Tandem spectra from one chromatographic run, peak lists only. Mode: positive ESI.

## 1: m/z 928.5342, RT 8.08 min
91.058	39
103.076	999
104.079	47
147.047	52
147.101	248
181.071	42
207.087	53
225.043	101
251.112	37
311.098	52

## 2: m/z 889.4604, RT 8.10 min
89.060	84
95.016	44
103.076	721
104.079	37
133.086	48
147.047	48
147.101	161
155.070	43
225.043	27
889.460	999

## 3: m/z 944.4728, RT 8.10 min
89.060	75
91.058	143
103.076	999
107.052	109
147.047	52
147.101	206
285.010	66
359.028	87
371.064	472
372.065	173

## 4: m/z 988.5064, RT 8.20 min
89.060	80
91.058	115
95.016	70
103.076	999
107.053	85
147.101	208
285.010	63
359.028	100
371.064	434
372.065	161

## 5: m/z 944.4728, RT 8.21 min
89.060	87
91.058	124
103.076	999
107.053	90
147.047	64
147.101	210
270.315	174
359.028	88
371.064	503
372.065	182

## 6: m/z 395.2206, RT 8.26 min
116.972	368
158.995	331
173.011	573
174.990	842
177.008	532
189.006	894
331.177	999
333.173	331
349.188	893
367.199	342

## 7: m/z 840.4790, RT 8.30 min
89.060	122
91.058	73
95.016	64
103.076	999
104.079	54
133.086	67
147.047	61
147.101	207
225.043	96
311.097	76

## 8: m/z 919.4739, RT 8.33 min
89.060	62
95.016	28
103.076	436
104.079	25
133.086	29
147.047	32
147.101	92
155.070	24
225.042	23
919.472	999

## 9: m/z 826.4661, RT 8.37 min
89.060	106
91.058	53
103.076	999
133.086	59
147.047	92
147.101	274
225.043	296
226.043	49
237.079	48
826.464	48

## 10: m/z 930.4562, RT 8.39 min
89.060	174
91.058	545
103.076	892
147.101	217
285.009	564
286.010	129
355.069	999
356.070	382
357.067	129
373.080	155

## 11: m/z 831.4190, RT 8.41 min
89.060	53
95.016	32
103.076	559
104.079	31
133.086	30
147.047	42
147.101	116
225.042	30
299.061	28
831.419	999

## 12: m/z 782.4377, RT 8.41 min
89.060	88
91.058	56
103.076	999
104.079	52
133.086	49
147.047	101
147.101	235
225.043	304
226.043	51
237.079	62

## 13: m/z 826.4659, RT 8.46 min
89.060	115
91.058	68
103.076	999
104.079	50
133.086	62
147.047	98
147.101	289
225.043	313
226.043	55
826.464	61

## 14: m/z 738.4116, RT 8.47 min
89.060	75
91.058	50
103.076	999
104.079	56
147.047	111
147.101	228
225.043	274
226.043	52
237.079	73
738.410	52

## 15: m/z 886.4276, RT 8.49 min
89.060	168
91.058	420
103.076	999
147.101	234
285.009	416
286.009	105
309.278	192
355.069	875
356.070	321
373.080	137

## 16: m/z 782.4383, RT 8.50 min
89.060	87
91.058	58
103.076	999
147.047	108
147.101	240
225.043	315
226.043	57
227.022	51
237.079	72
782.438	51

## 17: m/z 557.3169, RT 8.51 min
89.060	93
95.016	99
103.076	999
104.080	52
133.086	46
147.047	157
147.101	140
181.071	55
207.086	43
299.061	202

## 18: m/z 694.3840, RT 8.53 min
89.060	64
91.058	53
103.076	999
104.079	53
147.047	87
147.101	259
207.086	44
225.043	257
226.043	51
237.079	103

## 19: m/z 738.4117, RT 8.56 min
89.060	68
91.058	51
103.076	999
147.047	114
147.101	243
191.073	49
225.043	289
226.043	55
237.079	84
738.411	59

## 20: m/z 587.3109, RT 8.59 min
89.060	70
91.058	49
95.016	62
103.076	999
147.047	102
147.101	274
225.043	85
237.079	210
238.084	46
249.079	57

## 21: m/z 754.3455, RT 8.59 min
91.058	442
103.076	504
147.101	135
268.978	86
285.009	484
286.009	123
355.069	999
356.070	373
357.068	117
373.080	141

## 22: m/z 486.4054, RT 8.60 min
75.101	287
89.061	38
95.016	35
100.076	168
103.076	147
121.066	32
147.049	57
147.103	30
225.043	40
486.405	999

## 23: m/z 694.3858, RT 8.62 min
89.060	48
103.076	999
104.079	46
147.047	98
147.101	276
207.087	51
225.043	235
237.079	107
255.089	53
694.385	57

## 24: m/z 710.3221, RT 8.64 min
91.058	449
103.076	500
147.101	136
285.009	448
286.009	114
309.278	202
355.069	999
356.070	391
357.067	127
373.080	159

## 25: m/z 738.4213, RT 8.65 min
89.060	131
91.058	148
95.016	82
103.076	999
133.086	76
147.047	114
147.101	250
225.043	342
226.043	68
309.278	73

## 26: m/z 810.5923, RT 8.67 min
87.044	45
89.060	113
103.076	999
104.079	56
117.091	69
133.086	69
147.101	341

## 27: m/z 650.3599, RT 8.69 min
89.060	44
91.058	48
103.076	999
104.079	55
147.101	239
207.087	70
225.043	205
237.079	138
255.089	57
281.105	50

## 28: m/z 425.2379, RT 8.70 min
103.076	999
104.079	59
147.101	129
163.060	65
167.055	83
169.035	35
181.071	209
207.087	122
225.046	38

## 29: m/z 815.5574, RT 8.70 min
89.060	45
103.076	290
147.101	56
535.308	999
536.312	283
537.314	36
815.548	162

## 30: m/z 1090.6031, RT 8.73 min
89.060	40
103.076	999
104.079	45
147.047	53
147.101	260
181.071	45
207.087	49
225.043	42
237.079	55
299.061	128

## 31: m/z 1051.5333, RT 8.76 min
87.045	22
89.060	45
95.016	28
103.076	495
104.080	36
133.088	22
147.047	35
147.101	107
344.982	18
1051.532	999

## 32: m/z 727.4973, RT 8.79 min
103.076	126
447.256	999
448.259	243
727.495	154

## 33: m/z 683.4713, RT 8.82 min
103.076	82
403.230	999
404.233	219
683.470	144

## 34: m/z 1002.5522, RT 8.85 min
89.060	37
103.076	999
104.079	53
147.047	46
147.101	232
181.071	42
207.087	34
225.043	40
237.079	49
299.061	119

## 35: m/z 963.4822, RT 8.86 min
89.060	46
95.016	28
103.076	500
104.079	28
133.086	24
147.047	37
147.101	104
225.042	25
299.061	24
963.480	999

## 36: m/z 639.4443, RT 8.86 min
103.076	53
359.204	999
360.207	193
639.444	150

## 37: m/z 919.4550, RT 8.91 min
87.045	22
89.060	61
95.016	34
103.076	518
104.079	28
133.086	29
147.047	36
147.101	128
225.042	29
919.454	999

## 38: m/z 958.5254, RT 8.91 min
103.076	999
104.079	48
147.047	44
147.101	237
181.071	49
207.086	38
225.043	42
237.079	56
299.061	123
300.062	36

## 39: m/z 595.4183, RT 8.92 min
315.177	999
316.181	173
595.418	171

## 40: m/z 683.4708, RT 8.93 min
103.076	162
147.101	38
403.230	999
404.233	215
683.470	158

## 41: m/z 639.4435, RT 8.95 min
103.076	114
359.204	999
360.207	199
639.444	163

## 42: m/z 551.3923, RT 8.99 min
103.076	33
271.151	999
272.154	149
551.392	151

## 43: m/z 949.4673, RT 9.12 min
89.060	58
95.016	33
103.076	409
104.079	28
133.086	30
147.047	30
147.101	82
667.386	69
668.390	21
949.465	999

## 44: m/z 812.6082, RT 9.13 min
87.044	41
89.060	107
103.076	999
104.079	52
117.091	71
133.086	66
147.101	333

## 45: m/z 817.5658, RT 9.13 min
103.076	230
147.101	45
535.308	999
536.312	273
817.563	149

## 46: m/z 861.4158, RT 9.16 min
89.060	47
95.016	29
103.076	361
104.079	26
133.086	28
147.047	38
147.101	86
579.334	419
580.337	110
861.414	999

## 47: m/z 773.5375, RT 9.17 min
103.076	110
491.282	999
492.285	262
773.537	142

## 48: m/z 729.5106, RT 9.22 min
103.076	123
447.256	999
448.259	239
729.511	161

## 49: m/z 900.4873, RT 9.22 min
89.060	112
103.076	999
104.079	50
133.086	68
147.047	75
147.101	245
167.055	138
225.042	52
299.061	175
300.062	47

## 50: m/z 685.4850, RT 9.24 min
103.076	55
403.230	999
404.233	225
685.485	170

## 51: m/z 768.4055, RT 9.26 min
89.060	48
103.076	999
104.079	46
147.047	78
147.101	293
167.055	99
225.043	42
237.079	54
299.061	108
311.097	41

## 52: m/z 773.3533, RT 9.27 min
89.060	37
95.016	27
103.076	329
104.079	20
133.086	18
147.047	34
147.101	75
491.282	164
492.285	43
773.360	999

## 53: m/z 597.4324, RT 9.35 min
103.076	47
315.177	999
316.181	172
597.433	176

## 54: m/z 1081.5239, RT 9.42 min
89.060	72
95.016	36
103.076	678
104.079	56
133.086	44
147.047	37
147.101	162
255.231	143
309.278	100
1081.524	999

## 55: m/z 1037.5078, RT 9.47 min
87.045	34
89.060	70
95.016	59
103.076	852
104.079	56
133.086	58
147.047	56
147.101	184
299.062	38
1037.498	999

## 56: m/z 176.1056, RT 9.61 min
82.053	358
93.045	87
94.053	145
95.061	227
134.071	573
135.067	125
135.079	999
136.086	141
161.082	92
176.106	664

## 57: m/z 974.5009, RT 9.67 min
87.044	49
89.060	89
91.058	61
103.076	999
133.086	56
147.047	90
147.101	260
167.055	74
239.095	166
299.061	102

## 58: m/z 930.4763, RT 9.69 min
89.060	80
91.058	52
103.076	999
104.079	49
147.047	95
147.101	241
167.055	78
191.073	42
239.095	169
299.061	103

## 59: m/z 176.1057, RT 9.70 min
82.053	365
94.053	130
95.061	221
108.068	85
134.071	488
135.079	999
136.086	121
153.089	72
161.082	93
176.106	715

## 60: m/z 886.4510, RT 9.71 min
89.060	64
91.058	51
103.076	999
104.079	48
147.047	104
147.101	229
167.055	82
237.079	48
239.095	156
299.061	106

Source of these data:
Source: Homo sapiens
Acquired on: Q Exactive
Study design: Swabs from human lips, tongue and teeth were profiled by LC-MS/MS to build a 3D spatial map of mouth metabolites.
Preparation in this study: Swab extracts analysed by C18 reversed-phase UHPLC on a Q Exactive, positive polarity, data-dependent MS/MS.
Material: mouth swab
Method: C18 RP-UHPLC, Q Exactive, positive mode
Title: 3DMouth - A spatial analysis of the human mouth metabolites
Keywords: Human, Swab, Mouth, Teeth
